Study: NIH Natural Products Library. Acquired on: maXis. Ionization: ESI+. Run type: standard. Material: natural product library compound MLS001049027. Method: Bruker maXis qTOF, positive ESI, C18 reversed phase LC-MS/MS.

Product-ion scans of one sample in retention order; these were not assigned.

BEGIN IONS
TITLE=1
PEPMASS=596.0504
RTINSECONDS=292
124.079 31
134.994 26
195.105 31
300.145 36
301.138 27
302.154 26
304.896 26
324.131 34
374.963 31
383.179 69
403.189 29
430.037 34
431.173 100
431.256 29
432.211 26
457.806 40
480.929 26
534.165 29
END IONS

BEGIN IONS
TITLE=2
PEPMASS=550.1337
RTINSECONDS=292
121.065 56
145.051 28
165.117 29
186.952 26
192.075 25
209.938 21
218.990 21
250.097 26
250.172 26
284.811 29
323.136 100
341.187 22
360.956 25
361.104 19
404.068 23
417.175 29
450.211 21
473.018 28
END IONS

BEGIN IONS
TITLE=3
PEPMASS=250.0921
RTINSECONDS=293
95.089 16
128.050 33
137.088 14
141.874 14
147.072 16
152.064 14
158.104 14
165.073 28
167.075 23
184.011 17
185.890 20
191.071 96
192.077 100
194.092 33
204.082 25
225.934 17
227.939 17
233.122 14
END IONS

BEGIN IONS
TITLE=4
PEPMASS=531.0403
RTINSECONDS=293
104.885 11
118.065 14
120.042 12
121.064 100
122.069 35
130.061 19
146.061 21
148.074 35
158.058 11
158.074 14
173.069 13
174.053 21
175.967 12
202.055 11
285.077 14
432.993 13
503.362 11
529.392 12
END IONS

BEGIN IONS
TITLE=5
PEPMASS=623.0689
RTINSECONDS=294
124.078 57
160.082 48
203.137 53
319.169 44
323.140 100
324.141 46
330.135 44
366.133 39
387.789 44
395.806 48
416.135 42
428.005 49
435.237 49
449.173 46
453.206 40
526.735 38
546.108 41
553.177 45
END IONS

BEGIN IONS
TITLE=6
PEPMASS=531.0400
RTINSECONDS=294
116.106 7
118.069 13
121.065 100
122.067 33
123.076 7
132.080 8
146.060 11
147.062 13
148.075 43
173.937 7
174.057 30
184.038 7
187.034 7
201.102 9
231.950 7
281.085 7
337.875 8
366.171 7
END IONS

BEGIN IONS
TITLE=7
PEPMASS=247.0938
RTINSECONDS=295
101.044 32
128.047 26
145.025 7
159.948 20
165.073 32
177.059 28
188.029 27
191.073 63
191.996 24
192.083 100
203.066 15
218.223 22
220.073 50
220.102 23
222.091 23
END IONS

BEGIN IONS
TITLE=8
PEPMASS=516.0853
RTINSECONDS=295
107.096 31
121.062 100
130.066 34
132.077 33
161.096 31
173.095 28
182.092 43
187.088 31
196.112 30
197.120 31
212.890 39
251.819 31
324.841 34
327.004 31
388.091 31
430.133 35
513.189 29
513.324 31
END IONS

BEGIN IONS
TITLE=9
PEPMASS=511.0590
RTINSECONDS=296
99.981 38
107.967 28
121.065 100
122.078 50
145.077 31
171.088 37
187.091 37
250.129 39
282.890 34
287.124 29
296.891 40
300.151 33
311.125 32
337.956 31
346.165 29
366.251 35
394.754 32
415.491 29
END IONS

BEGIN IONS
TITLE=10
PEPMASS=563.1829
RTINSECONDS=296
147.053 31
157.035 41
169.063 27
208.192 34
249.069 35
273.171 36
304.970 28
311.227 32
354.205 27
359.242 30
362.142 30
372.240 30
399.796 38
402.167 32
441.158 34
467.176 37
498.241 31
561.358 100
END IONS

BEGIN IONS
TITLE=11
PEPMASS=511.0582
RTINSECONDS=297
115.055 28
121.066 100
122.069 57
132.081 50
133.077 40
144.079 30
146.070 41
167.059 34
171.091 39
172.081 36
173.069 32
249.101 28
272.168 45
276.047 36
323.229 32
334.157 37
338.831 29
423.214 39
END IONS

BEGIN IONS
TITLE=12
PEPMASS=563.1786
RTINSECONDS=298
121.069 21
154.974 36
157.954 24
182.974 23
223.036 22
250.179 28
250.916 28
330.020 22
342.814 16
354.116 24
357.852 19
391.802 24
395.347 27
419.040 18
480.930 27
546.244 17
557.225 28
561.356 100
END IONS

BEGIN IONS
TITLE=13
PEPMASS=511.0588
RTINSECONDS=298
121.066 100
130.016 20
132.080 56
138.052 18
144.084 34
145.087 19
146.071 22
155.070 30
169.097 21
171.092 80
193.801 22
197.068 20
249.079 25
299.133 20
310.129 21
341.379 20
392.176 21
471.346 19
END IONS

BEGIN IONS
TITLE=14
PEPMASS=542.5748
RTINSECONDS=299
95.011 52
104.043 44
119.062 44
121.065 100
132.082 44
162.105 40
197.067 41
218.032 41
224.125 39
225.049 53
250.123 73
262.149 44
284.866 55
307.111 40
307.143 45
317.129 38
348.985 63
352.899 38
END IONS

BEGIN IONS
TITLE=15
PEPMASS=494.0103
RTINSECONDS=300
121.063 25
142.940 33
181.949 34
183.076 25
192.018 34
194.011 31
202.055 38
231.064 100
271.046 34
301.141 32
342.066 37
368.849 35
378.123 28
396.852 33
403.189 33
430.137 30
466.149 45
492.234 38
END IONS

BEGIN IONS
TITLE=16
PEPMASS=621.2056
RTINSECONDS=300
110.093 75
168.934 80
265.871 56
269.097 62
270.912 58
294.994 89
301.909 69
304.897 75
396.868 100
427.894 69
453.915 73
461.776 80
484.086 69
510.042 78
582.211 58
585.548 82
602.980 58
616.900 73
END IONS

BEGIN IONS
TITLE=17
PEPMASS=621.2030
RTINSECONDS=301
121.062 98
122.058 72
233.168 72
273.059 92
297.138 83
343.885 72
382.668 66
400.150 77
406.702 83
417.245 74
431.380 72
447.278 89
452.110 79
490.650 83
541.899 68
561.838 66
577.179 100
587.028 68
END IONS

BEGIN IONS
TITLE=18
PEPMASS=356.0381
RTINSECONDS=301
144.081 85
145.081 18
163.001 19
168.084 23
169.079 18
170.095 19
171.098 17
185.108 100
186.109 18
223.809 18
240.108 20
256.109 34
282.167 61
283.158 19
284.943 20
310.158 48
311.158 23
340.118 18
END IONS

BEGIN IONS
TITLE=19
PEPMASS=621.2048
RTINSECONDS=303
129.103 65
215.117 64
252.138 62
309.197 100
334.052 68
359.261 74
364.121 68
403.253 74
462.165 59
478.110 70
479.072 75
487.337 68
505.333 59
507.075 62
538.392 59
539.903 59
543.674 62
608.643 68
END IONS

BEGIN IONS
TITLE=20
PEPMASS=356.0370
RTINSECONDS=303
136.986 11
144.081 100
145.083 12
168.079 12
170.066 11
171.088 19
185.078 13
185.107 54
211.084 12
213.101 18
253.118 11
256.106 13
262.104 11
282.156 35
283.158 15
310.150 38
311.159 16
313.855 12
END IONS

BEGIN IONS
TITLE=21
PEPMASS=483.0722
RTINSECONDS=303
115.040 27
121.066 100
132.076 30
145.061 35
159.091 26
240.244 35
274.339 39
286.116 27
301.076 49
305.091 27
314.148 41
316.855 32
334.085 47
359.125 30
381.342 29
395.996 36
456.177 25
481.279 33
END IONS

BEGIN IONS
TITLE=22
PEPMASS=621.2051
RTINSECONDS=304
209.993 77
240.954 79
253.134 81
307.324 69
331.079 73
334.780 71
376.078 77
388.852 73
415.470 73
423.213 84
429.276 100
507.137 82
513.810 74
545.387 76
557.431 73
604.432 73
614.307 98
616.410 71
END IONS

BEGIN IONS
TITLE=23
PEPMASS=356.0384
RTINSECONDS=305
137.100 37
144.079 100
158.860 42
163.158 45
169.027 35
170.089 48
182.099 32
185.100 40
186.104 83
203.917 43
220.942 46
239.101 42
239.150 35
257.280 11
282.164 39
310.150 57
END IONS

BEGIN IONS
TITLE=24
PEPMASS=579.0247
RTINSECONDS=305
109.080 45
121.065 42
179.109 34
217.087 42
218.093 42
238.103 42
248.104 59
257.992 44
260.107 100
320.116 38
367.108 36
379.141 39
380.867 38
389.130 41
409.210 42
411.189 37
450.131 53
451.978 47
END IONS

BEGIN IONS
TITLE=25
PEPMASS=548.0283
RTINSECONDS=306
121.071 46
122.071 53
132.082 50
154.142 40
170.014 45
225.904 49
227.282 39
250.179 57
306.898 43
311.100 53
313.171 53
358.111 54
361.963 54
448.160 63
449.163 100
449.192 49
450.156 41
504.250 43
END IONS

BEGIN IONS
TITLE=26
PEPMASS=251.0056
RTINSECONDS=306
97.995 21
124.010 30
128.044 20
165.073 27
166.077 18
190.065 29
190.891 24
191.071 100
192.079 66
193.082 37
195.920 18
196.056 25
201.871 24
204.077 20
210.065 22
220.072 34
221.084 22
248.071 27
END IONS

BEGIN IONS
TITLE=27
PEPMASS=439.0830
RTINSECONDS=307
139.036 9
144.080 61
167.072 9
178.869 10
183.095 10
185.107 90
186.113 23
211.083 22
213.111 15
240.113 9
256.106 15
257.114 14
258.910 10
282.159 65
284.163 11
310.156 100
311.156 33
312.155 17
END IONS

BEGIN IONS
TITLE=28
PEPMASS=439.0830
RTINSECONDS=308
144.081 38
145.083 6
168.081 5
185.108 63
186.111 11
211.087 8
212.089 3
213.100 6
214.106 3
240.111 4
256.110 11
257.110 4
282.159 48
283.163 9
310.155 100
311.157 22
END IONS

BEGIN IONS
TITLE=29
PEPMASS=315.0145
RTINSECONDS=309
111.045 47
121.029 100
121.068 61
125.060 34
161.055 30
165.081 33
169.040 30
169.068 34
178.053 33
213.084 31
215.926 43
222.070 33
225.061 45
227.207 49
241.101 46
253.085 34
257.146 59
299.182 32
END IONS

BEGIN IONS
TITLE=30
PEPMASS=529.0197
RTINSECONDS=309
121.065 12
131.073 15
144.092 14
186.134 14
202.044 14
203.003 16
256.814 13
271.157 13
282.157 14
346.197 13
349.114 16
395.133 13
461.215 100
462.216 66
462.272 16
463.179 13
482.895 15
484.208 14
END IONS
